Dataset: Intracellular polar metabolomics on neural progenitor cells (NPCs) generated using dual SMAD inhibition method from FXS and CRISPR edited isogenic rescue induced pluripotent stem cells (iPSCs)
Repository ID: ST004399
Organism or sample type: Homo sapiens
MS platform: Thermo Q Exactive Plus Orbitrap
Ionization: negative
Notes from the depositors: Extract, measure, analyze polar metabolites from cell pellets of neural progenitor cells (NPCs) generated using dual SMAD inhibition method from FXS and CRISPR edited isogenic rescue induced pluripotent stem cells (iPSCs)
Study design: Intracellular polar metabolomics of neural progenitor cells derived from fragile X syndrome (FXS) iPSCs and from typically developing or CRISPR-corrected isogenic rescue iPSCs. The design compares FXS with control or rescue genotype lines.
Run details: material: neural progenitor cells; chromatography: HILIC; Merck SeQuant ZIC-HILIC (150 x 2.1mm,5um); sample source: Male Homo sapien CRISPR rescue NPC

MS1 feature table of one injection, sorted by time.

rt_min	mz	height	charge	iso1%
8.09	206.030	7.7e4	-	-
8.09	133.991	7.7e4	-	-
8.09	257.115	7.2e4	-	-
8.09	341.009	7.0e4	-	-
8.09	239.064	6.3e4	-	-
8.09	256.084	6.1e4	-	-
8.12	346.056	1.8e5	1	10
8.12	148.014	1.4e5	-	-
8.12	166.017	1.2e5	-	-
8.12	335.095	1.1e5	-	-
8.12	229.084	1.0e5	-	-
8.12	288.076	7.8e4	-	-
8.12	165.066	7.5e4	-	-
8.14	397.004	4.0e5	1	16
8.14	190.017	3.2e5	-	-
8.14	145.054	3.0e5	-	-
8.14	378.994	2.0e5	1	15
8.14	457.168	1.8e5	1	18
8.14	90.026	1.5e5	-	-
8.14	318.076	1.1e5	-	-
8.14	203.056	9.1e4	-	-
8.14	97.181	8.5e4	-	-
8.14	367.081	7.1e4	-	-
8.14	221.154	6.4e4	-	-
8.17	145.066	3.7e5	-	-
8.17	481.165	1.9e5	-	-
8.17	205.072	1.4e5	-	-
8.17	276.064	1.1e5	-	-
8.17	254.015	1.0e5	-	-
8.17	144.029	1.0e5	-	-
8.17	356.150	9.6e4	1	12
8.17	297.972	7.2e4	-	-
8.17	282.029	7.0e4	-	-
8.17	266.116	6.6e4	-	-
8.17	238.084	6.3e4	-	-
8.17	231.098	1.1e5	-	-
8.17	456.984	8.5e4	-	-
8.17	281.978	6.6e4	-	-
8.19	108.011	3.8e5	-	-
8.19	337.089	3.4e5	-	-
8.19	257.078	2.8e5	-	-
8.19	363.074	1.4e5	1	8
8.19	126.018	1.3e5	-	-
8.19	94.950	1.2e5	-	-
8.19	114.026	1.0e5	-	-
8.19	78.973	9.1e4	-	-
8.19	241.012	8.8e4	-	-
8.19	154.050	8.3e4	-	-
8.19	122.043	8.2e4	-	-
8.19	172.969	8.1e4	-	-
8.19	830.153	7.5e4	-	-
8.19	236.005	7.1e4	-	-
8.19	153.055	6.3e4	-	-
8.19	300.039	8.7e4	-	-
8.21	253.002	6.3e5	-	-
8.21	218.066	6.0e5	-	-
8.21	146.058	5.7e5	-	-
8.21	167.043	5.6e5	-	-
8.21	101.071	3.5e5	-	-
8.21	201.019	1.2e5	-	-
8.21	103.998	1.1e5	-	-
8.21	134.016	1.0e5	-	-
8.21	329.087	8.3e4	-	-
8.21	291.131	7.3e4	-	-
8.21	296.086	7.0e4	-	-
8.21	250.039	6.9e4	-	-
8.21	197.092	6.7e4	-	-
8.21	72.008	6.6e4	-	-
8.22	234.991	2.9e5	-	-
8.22	330.980	1.8e5	1	9
8.22	475.147	1.2e5	1	19
8.24	125.034	3.9e5	-	-
8.24	113.034	3.3e5	-	-
8.24	130.040	2.4e5	-	-
8.24	292.059	1.7e5	1	6
8.24	84.044	1.7e5	-	-
8.24	97.039	1.7e5	-	-
8.24	126.055	1.3e5	-	-
8.24	150.030	9.3e4	-	-
8.24	278.998	9.2e4	-	-
8.24	157.013	8.3e4	-	-
8.24	356.976	8.3e4	-	-
8.24	99.055	7.3e4	-	-
8.24	226.109	7.0e4	-	-
8.24	179.082	6.4e4	-	-
8.26	91.029	3.7e5	-	-
8.26	112.987	2.2e5	-	-
8.26	189.003	2.0e5	-	-
8.26	351.057	1.8e5	-	-
8.26	149.045	1.5e5	-	-
8.26	126.002	1.5e5	-	-
8.26	145.118	1.3e5	-	-
8.26	359.043	1.0e5	-	-
8.26	79.956	1.0e5	-	-
8.26	343.076	9.5e4	1	13
8.26	152.034	7.7e4	-	-
8.26	88.003	6.5e4	-	-
8.26	375.950	6.3e4	-	-
8.26	302.052	6.3e4	-	-
8.28	175.032	5.4e5	-	-
8.28	175.099	1.7e5	-	-
8.28	175.008	1.5e5	-	-
8.28	127.002	1.4e5	-	-
8.28	124.987	1.3e5	-	-
8.28	242.991	1.3e5	-	-
8.28	163.049	1.3e5	-	-
8.28	336.105	7.4e4	-	-
8.28	143.070	6.8e4	-	-
8.31	241.083	1.3e5	-	-
8.31	305.063	6.9e4	-	-
8.33	223.072	1.8e5	1	7
8.33	205.061	1.8e5	-	-
8.33	175.045	1.4e5	-	-
8.33	213.089	1.4e5	-	-
8.33	175.001	1.4e5	-	-
8.33	148.062	1.2e5	-	-
8.33	156.056	1.1e5	-	-
8.33	145.043	1.0e5	-	-
8.33	238.072	7.3e4	-	-
8.33	228.051	7.0e4	-	-
8.36	78.965	4.4e5	-	-
8.36	135.029	3.5e5	-	-
8.36	299.097	2.5e5	1	17
8.36	517.141	2.0e5	1	21
8.36	224.056	1.9e5	-	-
8.36	196.054	1.8e5	-	-
8.36	450.129	1.4e5	1	24
8.36	220.028	1.2e5	-	-
8.36	509.160	1.0e5	-	-
8.36	240.051	9.6e4	-	-
8.36	120.995	8.9e4	-	-
8.36	531.120	6.8e4	-	-
8.36	190.035	6.7e4	-	-
8.36	470.152	1.2e5	1	18
8.38	115.075	2.3e5	-	-
8.38	305.012	2.1e5	-	-
8.38	241.072	6.3e4	-	-
8.38	404.105	1.8e5	1	11
8.38	328.925	6.7e4	-	-
8.40	99.044	4.5e5	-	-
8.40	170.045	4.0e5	-	-
8.40	130.040	3.6e5	-	-
8.40	231.062	2.2e5	-	-
8.40	173.082	1.6e5	-	-
8.40	177.077	1.5e5	-	-
8.40	138.066	1.4e5	-	-
8.40	123.019	1.3e5	-	-
8.40	146.035	1.3e5	-	-
8.40	132.867	1.3e5	-	-
8.40	152.045	1.2e5	-	-
8.40	412.032	1.2e5	-	-
8.40	108.038	1.1e5	-	-
8.40	166.061	1.0e5	-	-
8.40	111.055	9.8e4	-	-
8.40	530.173	9.6e4	1	22
8.40	96.055	9.6e4	-	-
8.40	163.049	9.5e4	-	-
8.40	108.055	8.9e4	-	-
8.40	130.929	8.2e4	-	-
8.40	134.071	8.2e4	-	-
8.40	382.989	8.1e4	-	-
8.40	180.066	7.6e4	-	-
8.40	165.066	6.9e4	-	-
8.40	119.060	6.8e4	-	-
8.41	533.136	1.1e5	1	23
8.41	534.204	6.8e4	1	24
8.43	144.066	3.7e5	-	-
8.43	140.071	1.5e5	-	-
8.43	471.105	1.2e5	1	15
8.43	363.091	9.5e4	-	-
8.43	179.034	7.5e4	-	-
8.45	155.946	4.0e5	-	-
8.45	156.943	2.4e5	-	-
8.45	164.046	9.4e4	-	-
8.45	117.054	6.8e4	-	-
8.45	233.924	3.1e5	1	14
8.45	311.901	1.0e5	-	-
8.45	294.888	8.9e4	-	-
8.47	310.902	4.7e5	-	-
8.47	286.912	4.4e5	-	-
8.47	251.071	2.7e5	1	9
8.47	193.035	2.6e5	-	-
8.47	94.976	2.0e5	-	-
8.47	234.921	1.8e5	-	-
8.47	212.056	1.6e5	-	-
8.47	209.933	1.3e5	-	-
8.47	171.102	1.2e5	-	-
8.47	364.889	1.2e5	1	13
8.47	194.939	1.1e5	-	-
8.47	236.056	1.1e5	-	-
8.47	161.082	8.8e4	-	-
8.47	242.067	7.0e4	-	-
8.47	268.901	6.4e4	-	-
8.47	229.072	6.1e4	-	-
8.48	370.869	1.6e5	1	21
8.48	293.891	1.4e5	1	9
8.48	670.175	8.1e4	1	29
8.48	287.912	7.4e4	-	-
8.48	312.899	7.2e4	-	-
8.50	210.931	5.7e5	-	-
8.50	96.983	3.0e5	-	-
8.50	182.045	2.7e5	-	-
8.50	156.066	2.6e5	-	-
8.50	288.909	2.3e5	-	-
8.50	116.927	2.1e5	-	-
8.50	122.975	1.8e5	-	-
8.50	137.939	1.4e5	-	-
8.50	254.067	1.4e5	-	-
8.50	204.051	1.2e5	-	-
8.50	336.899	7.2e4	-	-
8.50	406.902	5.4e5	-	-
8.50	328.058	5.1e5	-	-
8.50	484.880	1.6e5	1	25
8.50	411.090	6.8e4	-	-
8.52	278.001	2.9e5	-	-
8.52	194.905	2.9e5	-	-
8.52	297.153	2.1e5	1	17
8.52	110.974	1.7e5	-	-
8.52	138.055	1.3e5	-	-
8.52	152.534	8.5e4	-	-
8.52	446.151	6.8e4	-	-
8.52	121.032	6.1e4	-	-
8.53	488.162	5.0e5	1	21
8.53	311.169	4.9e5	1	20
8.53	325.184	4.4e5	1	19
8.53	265.148	1.7e5	-	-
8.53	295.094	6.5e4	-	-
8.53	466.869	6.3e4	1	27
8.55	170.996	4.7e5	-	-
8.55	178.017	4.5e5	-	-
8.55	261.073	3.0e5	1	11
8.55	243.062	2.1e5	-	-
8.55	90.985	2.1e5	-	-
8.55	339.200	1.7e5	1	24
8.55	201.059	1.4e5	-	-
8.55	146.023	9.7e4	-	-
8.55	135.011	9.5e4	-	-
8.55	388.892	8.9e4	1	18
8.55	329.062	8.5e4	-	-
8.55	154.050	8.3e4	-	-
8.55	181.050	7.3e4	-	-
8.55	154.086	6.4e4	-	-
8.55	272.089	3.2e5	1	15
8.55	382.100	1.9e5	1	15
8.55	635.144	1.2e5	1	23
8.55	288.066	1.2e5	1	13
8.57	93.033	5.3e5	-	-
8.57	80.964	5.2e5	-	-
8.57	397.988	5.0e5	1	16
8.57	320.011	4.1e5	-	-
8.57	243.044	2.9e5	1	18
8.57	166.017	1.4e5	-	-
8.57	139.006	1.4e5	-	-
8.57	160.006	9.6e4	-	-
8.57	475.966	8.8e4	1	21
8.57	78.973	8.5e4	-	-
8.57	171.077	8.3e4	-	-
8.57	111.044	6.3e4	-	-
8.57	139.003	6.1e4	-	-
8.57	306.062	7.3e4	-	-
8.59	191.093	1.2e5	-	-
8.59	135.055	1.2e5	-	-
8.59	137.023	1.2e5	-	-
8.59	177.040	1.1e5	-	-
8.59	100.984	1.0e5	-	-
8.59	337.078	7.5e4	-	-
8.59	221.067	6.9e4	-	-
8.59	379.978	6.7e4	1	14
8.59	425.983	6.6e4	-	-
8.60	497.095	1.2e5	1	18
8.62	120.055	6.3e5	-	-
8.62	130.040	5.3e5	-	-
8.62	110.035	3.9e5	-	-
8.62	202.073	3.0e5	-	-
8.62	331.046	1.8e5	1	11
8.62	108.044	1.6e5	-	-
8.62	337.051	1.4e5	1	14
8.62	111.055	1.2e5	-	-
8.62	359.045	9.2e4	1	12
8.62	357.133	8.4e4	-	-
8.62	317.057	8.1e4	-	-
8.62	231.099	8.1e4	-	-
8.62	258.100	7.1e4	-	-
8.62	337.063	2.7e5	-	-
8.62	315.069	1.7e5	1	18
8.62	353.028	1.1e5	1	8
8.64	78.965	5.3e5	-	-
8.64	174.060	3.2e5	-	-
8.64	157.086	1.1e5	-	-
8.64	157.032	1.0e5	-	-
8.64	158.126	7.8e4	-	-
8.64	250.093	6.4e4	-	-
8.65	316.084	1.2e5	-	-
8.66	77.968	5.7e5	-	-
8.66	129.031	4.5e5	-	-
8.66	147.042	4.0e5	-	-
8.66	151.039	1.4e5	-	-
8.66	186.025	1.1e5	-	-
8.69	71.012	4.0e5	-	-
8.69	214.048	3.1e5	-	-
8.69	343.076	2.2e5	1	11
8.69	185.111	1.0e5	-	-
8.71	99.019	2.1e5	-	-
8.71	96.992	1.7e5	-	-
8.71	128.029	1.5e5	-	-
8.71	72.008	1.4e5	-	-
8.71	97.180	1.1e5	-	-
8.71	95.009	1.0e5	-	-
8.71	232.084	1.0e5	-	-
8.71	139.039	9.8e4	-	-
8.71	371.071	9.1e4	1	9
8.71	233.068	6.7e4	-	-
8.71	259.095	6.1e4	-	-
8.72	329.112	1.5e5	1	8
8.72	407.089	6.5e4	1	12
8.74	162.066	6.2e5	-	-
8.74	150.066	6.1e5	-	-
8.74	160.051	5.8e5	-	-
8.74	187.062	5.6e5	-	-
8.74	172.062	5.5e5	-	-
8.74	202.073	5.4e5	-	-
8.74	124.050	5.3e5	-	-
8.74	108.019	5.3e5	-	-
8.74	189.077	5.2e5	-	-
8.74	146.035	5.0e5	-	-
8.74	137.034	5.0e5	-	-
8.74	173.046	4.9e5	-	-
8.74	216.088	4.9e5	-	-
8.74	174.030	4.8e5	-	-
8.74	133.040	4.6e5	-	-
8.74	173.083	4.4e5	-	-
8.74	146.071	4.4e5	-	-
8.74	129.031	4.4e5	-	-
8.74	110.035	4.4e5	-	-
8.74	198.078	4.3e5	-	-
8.74	95.024	4.2e5	-	-
8.74	149.046	4.1e5	-	-
8.74	116.024	4.1e5	-	-
8.74	183.066	4.1e5	-	-
8.74	177.077	4.0e5	-	-
8.74	125.034	3.9e5	-	-
8.74	210.078	3.8e5	-	-
8.74	214.073	3.6e5	-	-
8.74	185.082	3.6e5	-	-
8.74	228.089	3.6e5	1	16
8.74	119.060	3.5e5	-	-
8.74	184.062	3.4e5	-	-
8.74	138.066	3.3e5	-	-
8.74	190.073	3.3e5	-	-
8.74	225.089	3.2e5	1	22
8.74	135.055	3.2e5	-	-
8.74	150.030	2.8e5	-	-
8.74	199.062	2.4e5	-	-
8.74	134.071	2.3e5	-	-
8.74	255.100	2.2e5	-	-
8.74	111.055	2.2e5	-	-
8.74	108.055	2.2e5	-	-
8.74	200.093	2.2e5	-	-
8.74	211.073	2.1e5	-	-
8.74	169.051	2.0e5	-	-
8.74	203.057	2.0e5	-	-
8.74	162.077	1.9e5	-	-
8.74	193.072	1.8e5	-	-
8.74	96.055	1.8e5	-	-
8.74	139.050	1.6e5	-	-
8.74	226.073	1.5e5	-	-
8.74	223.073	1.5e5	-	-
8.74	191.093	1.5e5	-	-
8.74	241.084	1.5e5	-	-
8.74	218.067	1.5e5	-	-
8.74	148.062	1.5e5	-	-
8.74	242.104	1.4e5	-	-
8.74	227.104	1.3e5	-	-
8.74	229.072	1.3e5	-	-
8.74	244.084	1.2e5	-	-
8.74	70.028	1.2e5	-	-
8.74	240.089	1.2e5	-	-
8.74	222.078	1.1e5	-	-
8.74	253.084	1.1e5	-	-
8.74	268.095	1.1e5	-	-
8.74	224.094	1.1e5	-	-
8.74	252.100	1.0e5	-	-
8.74	254.104	1.0e5	-	-
8.74	251.105	9.0e4	-	-
8.74	269.116	8.8e4	-	-
8.74	264.100	8.8e4	-	-
8.74	246.099	8.7e4	-	-
8.74	257.115	8.6e4	-	-
8.74	282.111	8.3e4	-	-
8.74	231.088	8.2e4	-	-
8.74	256.095	8.2e4	-	-
8.74	266.116	7.8e4	-	-
8.74	294.111	7.1e4	-	-
8.74	227.068	6.9e4	-	-
8.74	224.068	6.6e4	-	-
8.74	279.100	6.6e4	-	-
8.74	261.089	6.5e4	-	-
8.74	245.115	6.5e4	-	-
8.74	271.095	6.5e4	-	-
8.74	291.111	6.3e4	-	-
